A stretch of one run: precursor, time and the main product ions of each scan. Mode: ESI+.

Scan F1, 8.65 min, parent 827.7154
* 185.037 -> 41
* 371.173 -> 31
* 415.147 -> 28
* 495.302 -> 30
* 517.272 -> 100
* 518.278 -> 41
* 567.361 -> 31
* 589.297 -> 38
* 590.295 -> 32
* 632.345 -> 44
* 659.352 -> 34
* 699.416 -> 54
* 739.441 -> 31
* 740.452 -> 38
* 741.432 -> 47
* 757.453 -> 50
* 781.453 -> 67
* 782.447 -> 33
* 783.450 -> 31
* 809.479 -> 33
* 810.480 -> 35
* 825.476 -> 44

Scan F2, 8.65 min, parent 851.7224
* 135.003 -> 22
* 447.205 -> 26
* 468.193 -> 27
* 493.199 -> 20
* 517.281 -> 85
* 518.285 -> 41
* 519.287 -> 21
* 547.241 -> 20
* 548.250 -> 22
* 549.268 -> 27
* 557.274 -> 24
* 589.296 -> 24
* 670.366 -> 21
* 723.409 -> 78
* 728.449 -> 22
* 763.439 -> 28
* 764.453 -> 20
* 781.439 -> 21
* 805.451 -> 58
* 806.454 -> 100
* 807.460 -> 30
* 849.586 -> 25

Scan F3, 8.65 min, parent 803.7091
* 179.183 -> 27
* 315.116 -> 28
* 357.132 -> 26
* 413.220 -> 50
* 441.205 -> 27
* 485.235 -> 55
* 486.254 -> 30
* 495.295 -> 29
* 507.229 -> 31
* 517.281 -> 63
* 579.330 -> 27
* 580.312 -> 28
* 589.293 -> 68
* 627.452 -> 30
* 631.342 -> 46
* 645.353 -> 29
* 675.379 -> 35
* 676.368 -> 33
* 687.414 -> 52
* 729.411 -> 58
* 785.310 -> 29
* 801.478 -> 100

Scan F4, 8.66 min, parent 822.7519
* 131.088 -> 28
* 173.138 -> 23
* 186.134 -> 24
* 226.956 -> 27
* 273.221 -> 26
* 276.212 -> 23
* 311.264 -> 26
* 315.102 -> 48
* 332.214 -> 26
* 493.237 -> 35
* 517.272 -> 75
* 518.273 -> 38
* 589.209 -> 26
* 589.303 -> 47
* 659.339 -> 100
* 660.337 -> 47
* 699.402 -> 29
* 732.427 -> 26
* 741.420 -> 60
* 781.452 -> 73
* 782.462 -> 29
* 819.484 -> 25

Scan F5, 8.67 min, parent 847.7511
* 108.092 -> 10
* 153.101 -> 10
* 181.050 -> 10
* 181.090 -> 10
* 243.081 -> 11
* 301.094 -> 14
* 333.240 -> 15
* 357.203 -> 10
* 517.280 -> 26
* 547.246 -> 11
* 557.269 -> 11
* 589.282 -> 10
* 629.334 -> 11
* 643.345 -> 13
* 644.354 -> 11
* 683.368 -> 11
* 723.406 -> 58
* 724.408 -> 16
* 763.439 -> 14
* 805.449 -> 100
* 806.454 -> 45
* 845.505 -> 13

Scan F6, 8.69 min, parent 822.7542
* 184.120 -> 19
* 371.161 -> 25
* 383.128 -> 21
* 418.242 -> 18
* 425.178 -> 23
* 428.279 -> 18
* 505.238 -> 21
* 517.276 -> 61
* 518.095 -> 18
* 589.300 -> 18
* 609.454 -> 21
* 631.335 -> 22
* 659.335 -> 100
* 660.342 -> 41
* 701.399 -> 51
* 702.398 -> 18
* 741.414 -> 78
* 742.413 -> 18
* 753.466 -> 18
* 781.451 -> 71
* 782.440 -> 31
* 809.483 -> 18

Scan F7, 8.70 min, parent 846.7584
* 86.075 -> 17
* 145.101 -> 18
* 173.133 -> 27
* 333.241 -> 35
* 339.311 -> 18
* 435.039 -> 20
* 503.216 -> 20
* 512.364 -> 17
* 517.271 -> 23
* 531.251 -> 23
* 543.284 -> 40
* 569.322 -> 20
* 575.282 -> 18
* 579.309 -> 19
* 588.331 -> 21
* 591.337 -> 18
* 615.312 -> 24
* 669.409 -> 18
* 723.402 -> 30
* 805.446 -> 100
* 806.455 -> 77
* 833.490 -> 19

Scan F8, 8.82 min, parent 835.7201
* 109.025 -> 28
* 119.087 -> 29
* 173.090 -> 28
* 183.122 -> 29
* 184.106 -> 33
* 203.177 -> 28
* 226.955 -> 55
* 273.222 -> 27
* 423.192 -> 28
* 430.912 -> 38
* 517.285 -> 70
* 518.278 -> 49
* 519.275 -> 28
* 531.254 -> 42
* 532.252 -> 27
* 533.275 -> 43
* 559.283 -> 71
* 566.889 -> 39
* 589.294 -> 28
* 673.398 -> 27
* 831.516 -> 35
* 833.480 -> 100

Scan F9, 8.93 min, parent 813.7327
* 175.196 -> 11
* 187.144 -> 11
* 215.192 -> 9
* 275.281 -> 15
* 285.291 -> 11
* 293.015 -> 10
* 333.326 -> 17
* 349.325 -> 9
* 359.355 -> 15
* 458.478 -> 9
* 466.663 -> 21
* 511.431 -> 10
* 543.430 -> 10
* 545.474 -> 10
* 631.596 -> 10
* 649.622 -> 15
* 651.634 -> 12
* 748.590 -> 10
* 809.711 -> 13
* 810.697 -> 13
* 811.713 -> 64
* 813.732 -> 100

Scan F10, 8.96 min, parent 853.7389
* 147.111 -> 19
* 159.112 -> 18
* 226.945 -> 18
* 273.220 -> 25
* 301.207 -> 17
* 315.101 -> 29
* 343.132 -> 32
* 385.183 -> 25
* 425.215 -> 19
* 493.314 -> 17
* 494.203 -> 19
* 543.286 -> 31
* 591.304 -> 21
* 615.311 -> 34
* 617.311 -> 18
* 644.350 -> 19
* 673.363 -> 25
* 726.418 -> 18
* 807.472 -> 19
* 833.477 -> 19
* 835.493 -> 31
* 851.491 -> 100

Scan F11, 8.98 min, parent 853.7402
* 185.040 -> 22
* 226.951 -> 17
* 371.166 -> 16
* 385.186 -> 17
* 457.197 -> 23
* 497.233 -> 16
* 517.276 -> 18
* 533.273 -> 24
* 543.295 -> 33
* 544.302 -> 23
* 603.312 -> 16
* 615.316 -> 22
* 616.307 -> 18
* 672.381 -> 18
* 685.350 -> 25
* 686.390 -> 16
* 725.419 -> 34
* 807.462 -> 24
* 808.462 -> 21
* 833.491 -> 19
* 835.494 -> 38
* 851.491 -> 100

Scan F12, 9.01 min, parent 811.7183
* 121.106 -> 31
* 161.131 -> 33
* 211.154 -> 48
* 267.205 -> 46
* 269.170 -> 33
* 299.200 -> 34
* 333.237 -> 73
* 334.239 -> 48
* 335.252 -> 42
* 349.240 -> 60
* 473.333 -> 40
* 481.253 -> 42
* 493.271 -> 42
* 511.291 -> 43
* 519.289 -> 100
* 533.261 -> 60
* 593.411 -> 40
* 631.424 -> 36
* 649.451 -> 48
* 650.444 -> 34
* 651.448 -> 66
* 809.473 -> 42

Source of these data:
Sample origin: Cyanobacteria
Instrument: maXis
Preparation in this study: Cyanobacterial extracts fractionated in 96-well plates, analyzed by LC-ESI-qToF MS/MS on a maXis instrument.
This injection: method: LC-ESI-qToF MS/MS, maXis
Title: Cyanobacteria
